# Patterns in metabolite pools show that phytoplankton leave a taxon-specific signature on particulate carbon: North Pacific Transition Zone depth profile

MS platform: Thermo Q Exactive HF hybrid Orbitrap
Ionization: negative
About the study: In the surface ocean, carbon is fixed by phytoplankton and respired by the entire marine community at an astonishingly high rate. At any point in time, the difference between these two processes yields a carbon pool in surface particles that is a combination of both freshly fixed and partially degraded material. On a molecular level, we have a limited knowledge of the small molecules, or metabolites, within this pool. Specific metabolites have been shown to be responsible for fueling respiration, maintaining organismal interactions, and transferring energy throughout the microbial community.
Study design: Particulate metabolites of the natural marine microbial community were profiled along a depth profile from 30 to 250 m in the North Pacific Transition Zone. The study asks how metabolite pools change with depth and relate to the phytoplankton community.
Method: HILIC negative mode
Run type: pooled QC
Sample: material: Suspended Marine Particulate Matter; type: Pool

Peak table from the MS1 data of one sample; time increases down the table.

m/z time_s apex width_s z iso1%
217.930 667 2.7e5 4 - -
219.927 667 2.1e5 4 - -
60.869 667 1.0e5 6 - -
169.917 667 9.1e4 5 - -
227.515 667 7.4e4 5 - -
125.006 667 5.9e4 5 - -
60.983 668 3.6e5 4 - -
112.985 668 1.6e5 35 - -
96.953 668 1.5e5 18 - -
138.859 668 1.3e5 14 - -
199.964 668 8.2e4 6 - -
228.905 668 7.3e4 4 - -
150.950 669 4.7e5 70 - -
128.032 669 3.1e5 9 - -
152.947 669 2.7e5 20 - -
108.937 669 2.6e5 28 - -
170.833 669 1.9e5 15 - -
197.808 669 1.7e5 7 - -
116.906 669 1.6e5 32 - -
166.928 669 1.3e5 13 - -
110.934 669 9.4e4 21 - -
199.805 669 8.0e4 7 - -
172.830 669 8.0e4 12 - -
168.836 669 7.7e4 14 - -
160.841 669 5.1e4 5 - -
292.073 670 3.5e5 8 - -
120.954 670 3.1e5 19 - -
122.951 670 1.6e5 7 - -
79.956 670 1.2e5 9 - -
195.811 670 1.1e5 7 - -
160.896 670 9.5e4 27 - -
96.723 670 5.6e4 7 - -
100.970 670 1.8e5 29 - -
208.941 670 1.3e5 15 - -
294.070 670 1.3e5 8 - -
136.891 671 2.4e5 8 - -
176.817 671 2.2e5 28 - -
242.080 671 2.0e5 10 - -
318.097 671 1.7e5 7 - -
151.951 671 1.4e5 18 - -
257.940 671 1.1e5 29 - -
129.055 671 9.9e4 26 - -
210.938 671 8.2e4 20 - -
134.035 671 5.8e4 10 - -
120.056 671 5.6e4 13 - -
178.815 672 4.2e5 24 - -
171.831 672 3.5e5 38 - -
60.869 672 2.5e5 7 - -
95.975 672 1.1e5 5 - -
162.893 672 7.8e4 20 - -
140.919 673 4.0e5 29 - -
61.009 673 7.6e4 8 - -
120.900 673 5.4e4 9 - -
142.917 674 4.5e5 27 - -
180.813 674 1.8e5 15 - -
115.003 674 1.4e5 12 - -
60.980 674 7.9e4 6 - -
136.051 674 7.3e4 6 - -
107.043 674 5.7e4 6 - -
60.957 676 1.4e5 6 - -
96.951 677 7.9e4 15 - -
97.215 677 7.4e4 17 - -
228.905 677 4.7e4 6 - -
60.869 678 4.1e5 10 - -
60.975 678 1.1e5 28 - -
160.979 678 6.4e4 8 - -
211.786 679 7.8e4 12 - -
61.036 681 1.7e5 18 - -
138.032 681 7.7e4 8 - -
88.003 681 6.8e4 16 - -
138.019 681 6.1e4 7 - -
116.928 682 2.9e5 10 - -
93.960 682 2.5e5 122 - -
95.957 682 1.2e5 49 - -
61.009 682 9.2e4 8 - -
127.050 682 7.7e4 6 - -
225.796 682 5.4e4 7 - -
85.028 683 1.1e5 35 - -
96.986 683 8.8e4 18 - -
135.894 683 8.4e4 18 - -
215.056 683 7.3e4 12 - -
158.008 683 6.6e4 11 - -
118.903 684 1.6e5 30 - -
163.062 684 9.6e4 6 - -
61.004 685 1.2e5 18 - -
131.045 686 1.3e5 8 - -
68.013 686 1.1e5 22 - -
133.051 686 1.1e5 5 - -
61.010 686 1.1e5 17 - -
132.056 687 3.9e5 9 - -
131.036 687 2.2e5 3 - -
130.040 687 2.0e5 7 - -
171.067 687 1.8e5 5 - -
118.040 687 1.5e5 9 - -
213.784 687 1.1e5 42 - -
105.045 687 1.0e5 6 - -
60.974 687 1.0e5 10 - -
215.781 687 9.7e4 34 - -
136.051 687 9.6e4 6 - -
121.051 687 9.5e4 21 - -
123.055 687 7.9e4 16 - -
161.045 687 7.0e4 9 - -
189.078 687 6.0e4 6 - -
61.027 688 1.6e5 27 - -
227.513 689 1.4e5 31 - -
61.010 689 1.1e5 4 - -
72.992 689 9.8e4 28 - -
226.054 689 8.7e4 21 - -
248.054 690 1.6e5 54 - -
138.859 690 1.0e5 19 - -
156.000 690 7.0e4 7 - -
60.870 691 3.7e5 13 - -
187.061 691 6.5e4 10 - -
280.104 692 7.9e4 5 - -
110.035 693 1.3e5 6 - -
196.065 693 1.2e5 32 - -
96.918 693 1.2e5 14 - -
97.018 693 7.9e4 14 - -
287.126 693 7.7e4 5 - -
61.005 693 1.4e5 14 - -
162.893 693 7.4e4 10 - -
173.828 694 1.0e5 40 - -
331.115 695 3.5e5 8 - -
194.997 695 1.0e5 5 - -
237.125 696 7.4e4 7 - -
377.087 697 2.8e5 9 - -
388.124 697 2.5e5 8 - -
157.051 697 2.1e5 9 - -
163.062 697 1.9e5 9 - -
375.120 697 1.8e5 10 - -
148.051 697 1.7e5 21 - -
120.056 697 1.6e5 9 - -
399.155 697 1.2e5 7 - -
321.050 697 1.0e5 9 - -
435.074 697 9.7e4 5 - -
159.066 697 9.2e4 10 - -
341.110 698 3.5e5 9 - -
352.147 698 3.2e5 9 - -
212.835 699 1.3e5 18 - -
411.096 699 1.1e5 8 - -
117.018 699 9.6e4 21 - -
433.076 700 1.3e5 8 - -
96.953 700 1.1e5 14 - -
123.056 701 8.3e4 21 - -
132.056 702 3.8e5 7 - -
107.043 702 9.5e4 15 - -
61.008 703 9.4e4 7 - -
122.951 703 8.5e4 21 - -
96.986 703 7.8e4 18 - -
83.024 704 3.9e5 16 - -
208.941 704 8.5e4 15 - -
122.035 704 8.2e4 5 - -
145.051 704 2.7e5 5 - -
82.029 704 1.4e5 14 - -
121.051 704 1.2e5 5 - -
171.067 704 1.2e5 5 - -
129.091 704 1.1e5 13 - -
82.040 704 9.1e4 4 - -
150.067 704 9.1e4 5 - -
96.953 705 1.1e5 14 - -
97.018 705 9.4e4 4 - -
96.918 705 9.3e4 5 - -
168.050 705 8.1e4 37 - -
127.896 706 2.7e5 69 - -
196.065 706 9.4e4 16 - -
134.960 706 9.2e4 6 - -
249.971 707 1.4e5 38 - -
60.974 707 1.3e5 11 - -
98.024 707 1.0e5 43 - -
60.870 708 4.6e5 8 - -
136.891 708 6.9e4 14 - -
210.938 709 7.7e4 8 - -
113.023 709 5.2e4 5 - -
76.969 710 1.2e5 61 - -
60.979 710 1.1e5 23 - -
107.035 711 4.3e5 6 - -
145.051 711 2.4e5 6 - -
92.024 711 2.0e5 16 - -
134.035 711 1.6e5 16 - -
136.051 711 1.1e5 13 - -
105.045 711 9.8e4 13 - -
85.028 712 1.2e5 24 - -
257.940 712 9.4e4 11 - -
101.035 712 9.1e4 41 - -
174.889 713 3.6e5 10 - -
61.002 713 2.6e5 7 - -
60.870 714 3.8e5 5 - -
103.039 714 3.4e5 151 - -
160.896 714 7.7e4 6 - -
61.027 714 2.5e5 28 - -
146.045 716 2.4e5 8 - -
214.049 716 1.9e5 9 - -
350.868 716 1.4e5 33 - -
112.998 716 1.2e5 63 - -
110.934 716 8.1e4 10 - -
74.024 717 2.2e5 12 - -
268.072 717 1.2e5 36 - -
212.835 717 1.2e5 36 - -
170.996 717 1.2e5 52 - -
124.051 717 8.9e4 15 - -
